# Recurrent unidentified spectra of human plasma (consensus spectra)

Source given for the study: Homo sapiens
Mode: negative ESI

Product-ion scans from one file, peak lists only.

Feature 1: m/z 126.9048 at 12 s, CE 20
125.8730   3
126.8811   9
126.9047   100

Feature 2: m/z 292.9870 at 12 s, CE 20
89.0242   89
112.9853   10
135.9014   2
144.9588   3
146.9379   2
146.9604   2
156.8951   10
157.0115   100
162.9495   10
164.9266   4
166.9238   4
174.9557   22
178.9201   28
180.9178   5
202.9498   4
203.9030   5
206.9413   3
218.8675   2
219.8985   3
224.9379   4
237.9164   3
238.8948   7
239.8481   2
248.8456   6
248.9230   3

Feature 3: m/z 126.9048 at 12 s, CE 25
125.8729   3
126.8811   5
126.9046   100

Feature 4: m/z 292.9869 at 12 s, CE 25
89.0246   100
90.0276   2
112.9856   7
144.9588   3
156.8949   5
157.0118   39
162.9494   6
174.9557   5
178.9203   20
180.9175   4
219.8983   3
224.9377   2

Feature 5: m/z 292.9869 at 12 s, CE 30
89.0246   100
90.0276   3
112.9857   6
136.9093   2
144.9591   4
146.9607   3
156.8949   4
156.9988   3
157.0117   16
162.9497   5
174.9554   4
178.9203   17
180.9175   3

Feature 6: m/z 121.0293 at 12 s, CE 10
119.9804   1
120.0448   1
120.0563   2
120.8954   1
121.0292   100

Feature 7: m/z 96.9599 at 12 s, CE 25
78.9588   10
79.9571   6
96.9598   100

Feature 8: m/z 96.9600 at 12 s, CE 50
78.9588   18
79.9571   100
94.9927   2
96.9598   33

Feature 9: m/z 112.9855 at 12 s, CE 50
68.9956   100

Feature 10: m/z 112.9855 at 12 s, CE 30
68.9956   100

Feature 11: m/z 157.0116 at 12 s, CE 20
88.9878   3
89.0242   100

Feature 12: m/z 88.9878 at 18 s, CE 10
60.9929   43
88.9877   100
